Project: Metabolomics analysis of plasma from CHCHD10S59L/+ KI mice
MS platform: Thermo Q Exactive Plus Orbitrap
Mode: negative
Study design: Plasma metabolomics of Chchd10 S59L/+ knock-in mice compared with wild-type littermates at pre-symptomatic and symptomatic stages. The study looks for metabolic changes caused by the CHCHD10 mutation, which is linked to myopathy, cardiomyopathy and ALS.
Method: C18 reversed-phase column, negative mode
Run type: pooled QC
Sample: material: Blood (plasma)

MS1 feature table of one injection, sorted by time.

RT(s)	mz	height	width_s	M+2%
562	130.086	1.8e5	15	-
562	417.120	8.3e5	4	5
563	167.034	1.7e5	5	-
563	353.209	7.8e5	3	-
563	308.112	3.6e5	3	-
563	254.067	1.8e5	3	-
563	247.996	4.2e5	6	-
564	248.988	2.1e5	6	-
564	298.130	2.7e5	4	-
564	117.918	4.9e5	5	-
564	197.093	2.9e5	3	-
565	239.090	3.2e5	6	-
565	306.102	2.7e5	5	-
565	252.124	1.8e5	3	-
566	171.102	2.9e5	4	-
566	185.081	2.7e5	9	-
566	257.101	5.4e5	3	-
566	283.119	7.2e5	4	-
566	369.204	5.1e5	3	-
566	259.119	2.5e5	6	-
567	118.926	3.5e5	4	-
567	455.150	2.2e5	3	-
567	487.176	1.7e5	5	-
567	285.183	5.7e5	3	-
567	336.105	2.6e5	3	-
568	102.956	5.0e5	46	-
568	433.256	4.6e5	4	-
568	373.178	3.3e5	3	-
568	118.926	3.2e5	3	-
568	117.918	5.1e5	4	-
568	322.128	4.5e5	3	-
568	131.943	3.2e5	61	-
568	268.156	2.0e5	3	-
568	365.086	3.2e5	4	-
568	156.102	2.7e5	9	-
569	231.087	5.0e5	4	-
569	138.027	1.9e5	5	-
570	119.034	4.8e5	5	-
570	373.235	3.0e5	4	-
570	230.082	2.3e5	3	-
571	221.082	4.1e5	4	-
571	329.123	3.7e5	4	-
571	384.936	1.6e5	18	-
571	118.926	2.9e5	1	-
571	313.130	1.6e5	6	-
571	180.972	5.9e5	44	-
571	258.171	1.7e5	4	-
571	324.182	1.6e5	3	-
571	317.115	1.6e5	2	-
571	207.043	1.6e5	5	-
572	299.162	7.9e5	4	-
572	211.097	3.1e5	19	-
572	378.919	2.6e5	37	-
572	213.963	7.9e5	17	-
574	375.206	6.9e5	3	-
574	118.926	3.2e5	4	-
574	339.229	2.7e5	3	-
574	471.181	7.1e5	3	-
574	453.222	3.1e5	3	-
574	377.203	2.7e5	3	-
574	321.219	1.6e5	2	-
574	257.101	5.4e5	3	-
574	110.975	3.8e5	6	-
574	225.113	2.8e5	5	-
574	246.887	1.6e5	34	-
575	360.955	5.8e5	5	-
575	159.102	5.0e5	3	-
575	311.112	2.3e5	4	-
575	168.102	2.3e5	4	-
575	108.020	1.6e5	6	-
575	92.025	2.8e5	3	-
575	428.943	2.8e5	5	-
575	434.960	2.6e5	5	-
575	288.956	2.3e5	5	-
575	245.103	1.9e5	5	-
575	366.972	6.8e5	6	-
575	484.984	3.7e5	4	-
575	370.915	2.3e5	3	-
575	166.924	1.5e5	38	-
576	254.067	4.5e5	3	-
576	92.025	2.6e5	2	-
576	171.982	1.9e5	4	-
576	244.028	3.1e5	9	-
576	310.932	5.2e5	38	-
576	184.915	2.3e5	44	-
577	268.156	6.7e5	3	-
577	245.140	4.3e5	7	-
577	234.077	2.3e5	8	-
577	231.087	1.6e5	5	-
577	143.107	6.5e5	3	-
577	146.960	5.2e5	8	-
577	193.050	3.6e5	3	-
578	207.066	3.5e5	4	-
578	373.235	1.1e6	3	-
578	255.085	3.6e5	3	-
578	464.244	1.5e5	3	-
579	164.927	4.6e5	45	-
579	175.959	2.5e5	47	-
579	104.953	1.8e5	45	-
579	248.961	7.1e5	43	-
579	316.948	3.9e5	34	-
580	486.212	2.6e5	3	-
580	317.115	1.6e5	3	-
580	311.162	3.2e5	5	-
580	197.118	1.6e5	5	-
581	253.106	2.8e5	4	-
581	557.218	2.8e5	4	-
581	100.932	2.4e5	5	-
581	400.008	2.2e5	6	-
581	439.207	1.9e5	4	-
581	269.036	1.7e5	2	-
581	291.019	1.6e5	5	-
581	324.055	3.7e5	3	-
581	329.161	3.1e5	4	-
581	503.120	2.2e5	4	-
581	513.319	1.9e5	3	-
581	346.058	1.8e5	6	-
581	229.127	1.6e5	7	-
581	197.082	1.6e5	5	-
582	309.005	1.1e6	4	-
582	361.190	9.4e5	3	30
582	267.039	4.8e5	6	-
582	213.113	3.7e5	5	-
582	313.177	3.7e5	2	-
582	454.239	3.0e5	4	-
582	255.073	2.8e5	5	-
582	153.091	2.1e5	4	-
582	270.021	1.8e5	4	-
582	239.060	1.8e5	5	-
582	381.240	1.6e5	5	-
582	435.131	1.1e6	4	-
582	225.053	9.9e5	5	-
582	119.034	6.3e5	15	-
582	343.188	3.1e5	10	-
582	175.097	2.9e5	12	-
582	256.119	2.2e5	5	-
582	375.203	1.9e5	4	-
582	325.214	1.8e5	4	-
582	451.105	1.8e5	2	-
582	323.060	1.6e5	4	-
582	457.165	1.0e6	4	-
582	287.023	5.5e5	4	-
582	348.998	3.8e5	5	-
582	229.108	2.2e5	2	-
582	496.102	2.2e5	3	-
582	453.105	2.0e5	3	-
582	129.018	1.7e5	7	-
582	428.114	8.3e5	4	-
582	153.018	6.4e5	2	-
582	304.026	3.3e5	4	-
582	210.113	2.9e5	6	-
582	97.065	2.6e5	3	-
582	651.236	2.4e5	3	-
582	293.042	2.2e5	5	-
582	328.026	2.0e5	4	-
582	638.201	2.0e5	3	-
582	99.007	1.7e5	5	-
582	667.202	1.7e5	2	-
583	169.086	5.8e5	4	-
583	160.040	3.2e5	3	-
583	645.219	2.4e5	3	-
583	431.122	2.2e5	4	-
583	340.041	1.6e5	5	-
583	318.041	5.9e5	5	-
583	245.056	2.7e5	5	-
583	399.190	2.7e5	3	-
583	361.151	2.5e5	6	-
583	342.981	2.1e5	3	-
583	388.209	2.0e5	4	-
583	289.023	3.4e5	5	-
583	123.080	2.2e5	4	-
583	295.167	2.1e5	3	-
584	345.055	1.0e6	6	-
584	339.038	1.0e6	6	-
584	509.136	2.3e5	5	-
584	269.140	2.0e5	5	-
584	612.824	2.0e5	2	-
584	387.203	1.9e5	3	-
584	141.091	1.7e5	8	-
584	407.025	3.4e5	7	-
584	413.042	3.2e5	6	-
584	355.011	1.7e5	6	-
584	513.229	1.6e5	3	-
584	201.113	2.9e5	4	-
584	118.926	4.3e5	8	-
585	318.204	3.4e5	4	-
585	143.034	2.3e5	432	-
585	187.031	2.3e5	3	-
585	179.034	2.0e5	3	-
585	258.135	8.8e5	3	-
585	193.951	1.6e5	32	-
585	257.103	1.6e5	6	-
586	244.156	1.6e5	6	-
586	144.922	1.0e6	2	-
586	107.049	3.2e5	3	-
586	213.074	3.1e5	8	-
586	289.166	1.8e5	2	-
587	299.162	2.9e5	9	-
587	271.130	2.3e5	9	-
587	254.101	2.1e5	4	-
587	272.898	1.5e5	6	-
587	353.209	5.5e5	3	-
587	117.918	5.5e5	23	-
587	254.995	4.4e5	6	-
588	165.978	2.4e5	23	-
588	109.028	2.4e5	13	-
588	144.923	1.0e6	3	-
588	255.124	9.9e5	4	-
588	114.933	6.5e5	18	-
588	119.034	5.3e5	2	-
588	107.049	3.1e5	4	-
588	226.145	2.5e5	3	-
588	203.128	6.1e5	5	-
588	277.106	1.7e5	4	-
589	162.055	3.2e5	3	-
589	301.061	2.4e5	4	-
589	339.104	2.1e5	4	-
589	270.901	1.6e5	4	-
589	307.078	3.2e5	4	-
589	189.113	2.9e5	4	-
589	259.119	6.7e5	4	-
589	271.117	5.8e5	4	-
590	295.167	5.2e5	3	-
590	525.228	3.1e5	3	-
590	451.207	2.8e5	3	-
590	373.190	6.5e5	3	30
590	280.117	2.1e5	3	-
590	285.146	1.6e5	3	-
590	119.034	5.1e5	15	-
590	400.209	1.9e5	4	-
591	144.923	1.1e6	2	-
591	461.167	1.6e5	3	-
591	460.213	4.4e5	3	-
591	118.926	3.5e5	6	-
591	152.034	2.7e5	3	-
592	336.144	2.5e5	3	-
592	194.045	3.0e5	3	-
592	333.094	1.7e5	4	-
592	211.097	8.6e5	4	-
592	252.070	2.8e5	3	-
592	331.180	2.2e5	4	32
592	427.155	2.2e5	3	-
592	167.107	1.8e5	4	-
592	359.125	9.9e5	3	-
592	265.106	7.5e5	4	-
593	239.903	1.7e5	35	-
593	173.118	6.3e5	5	-
593	381.107	1.8e5	3	-
593	426.204	5.0e5	3	-
593	372.193	2.4e5	3	-
593	253.051	5.1e5	3	-
593	360.129	1.9e5	3	-
594	473.197	2.8e5	4	-
595	134.060	5.9e5	3	-
595	178.050	4.6e5	4	-
595	308.112	8.9e5	5	-
595	227.129	3.6e5	5	-
595	376.099	2.4e5	4	-
595	377.222	2.3e5	3	-
595	196.134	2.0e5	5	-
595	200.129	1.8e5	5	-
596	118.926	3.9e5	5	-
596	297.135	3.8e5	5	-
597	340.138	2.0e5	9	-
597	215.092	3.4e5	7	-
597	296.149	2.1e5	3	-
597	399.251	1.7e5	4	-
597	118.926	3.0e5	1	-
597	443.288	2.1e5	13	-
598	299.198	7.3e5	4	-
598	245.103	4.9e5	4	-
598	471.181	1.8e5	7	-
598	255.114	5.3e5	3	-
598	153.055	3.0e5	4	-
598	155.071	2.9e5	3	-
598	331.131	2.1e5	4	-
598	168.139	1.8e5	3	-
598	321.057	1.6e5	2	-
598	253.070	4.9e5	3	-
598	280.117	2.5e5	3	-
598	245.140	1.7e5	7	-
598	357.240	7.0e5	4	-
598	494.217	1.6e5	3	-
599	113.925	9.4e5	84	-
599	341.209	5.0e5	3	-
599	257.140	3.9e5	7	-
599	386.239	2.7e5	8	-
599	167.107	1.6e5	5	-
599	375.167	7.2e5	4	-
599	343.224	1.8e5	3	-
600	146.960	5.2e5	27	-
600	271.119	2.0e5	7	-
600	103.919	4.0e5	20	-
600	117.918	5.4e5	9	-
601	114.933	6.2e5	24	-
601	273.171	1.6e5	5	-
601	333.183	4.7e5	3	-
601	157.011	2.8e5	39	-
602	225.113	9.4e5	4	-
602	247.155	1.7e5	3	-
602	102.956	5.8e5	48	-
602	360.240	4.5e5	4	-
602	231.124	3.9e5	8	-
603	335.024	1.8e5	6	-
604	475.183	2.5e5	4	-
604	350.120	6.0e5	3	-
604	118.926	3.5e5	7	-
604	236.127	3.2e5	3	-
604	272.104	2.5e5	3	-
604	197.118	2.0e5	3	-
604	178.050	6.9e5	4	-
604	134.060	6.1e5	3	-
604	417.261	3.2e5	15	-
604	418.108	2.3e5	3	-
604	314.071	2.2e5	3	-
605	193.035	9.3e5	4	-
605	199.097	3.7e5	4	-
605	344.103	2.4e5	3	-
605	117.918	5.7e5	4	-
605	169.086	2.1e5	4	-
605	227.090	7.0e5	3	-
605	119.034	4.6e5	2	-
605	373.188	1.8e5	3	-
606	275.151	5.5e5	5	-
606	173.118	1.6e5	4	-
606	325.177	1.6e5	5	-
607	245.103	5.0e5	4	-
607	285.135	7.1e5	4	-
607	345.196	5.0e5	3	33
607	441.171	5.5e5	3	-
607	118.926	3.3e5	5	-
608	307.117	1.6e5	3	-
608	257.140	5.7e5	4	-
608	259.119	3.7e5	8	-
608	103.919	3.5e5	7	-
608	200.092	1.6e5	8	-
608	153.018	7.3e5	4	-
608	286.167	1.6e5	5	-
608	270.172	3.5e5	4	-
608	229.108	3.0e5	3	-
608	405.204	1.7e5	3	-
609	316.213	2.2e5	3	-
609	623.419	2.0e5	3	-
609	251.129	1.6e5	3	-
609	117.918	6.1e5	4	-
610	282.172	2.3e5	4	-
610	428.227	2.9e5	3	-
610	462.229	1.6e5	8	-
611	185.081	2.4e5	5	-
611	311.151	1.9e5	6	-
611	118.926	3.2e5	1	-
612	221.058	2.4e5	4	-
612	241.108	7.2e5	4	-
612	153.018	5.4e5	3	-
612	117.918	6.2e5	2	-
612	321.183	1.6e5	3	-
613	291.122	6.2e5	4	-
613	325.214	6.0e5	4	-
613	359.110	1.6e5	3	-
613	589.435	1.6e5	4	-
614	245.140	6.4e5	4	-
614	211.097	2.3e5	7	-
614	349.177	1.6e5	3	-
614	239.090	3.5e5	3	-
614	310.932	7.4e5	36	-
614	259.155	2.9e5	3	-
615	444.218	6.2e5	4	-
615	117.918	5.8e5	2	-
615	285.135	5.8e5	4	-
615	414.097	3.2e5	4	31
615	288.161	2.5e5	3	-
615	103.919	3.7e5	71	-
616	192.928	2.7e5	38	-
616	329.161	2.2e5	7	-
617	309.219	9.6e5	3	-
617	199.097	2.2e5	2	-
617	356.103	4.3e5	3	-
617	100.925	2.3e5	41	-
617	257.159	1.8e5	34	-
617	371.068	1.6e5	3	-
617	362.120	1.0e6	3	-
617	183.102	6.9e5	4	-
617	285.066	6.5e5	4	-
617	139.112	5.1e5	4	-
617	326.071	5.1e5	3	14
617	284.104	4.4e5	3	-
617	313.120	4.2e5	3	-
617	313.178	4.1e5	8	-
617	248.127	4.0e5	3	-
617	372.214	3.7e5	3	-
617	295.117	3.2e5	4	-
617	450.248	3.1e5	2	-
617	475.280	2.4e5	2	-
617	310.098	2.4e5	3	-
617	292.087	1.9e5	4	-
617	447.198	1.6e5	3	-
618	117.918	6.8e5	11	-
618	423.212	5.1e5	3	-
618	153.018	4.8e5	9	-
618	430.108	4.3e5	3	-
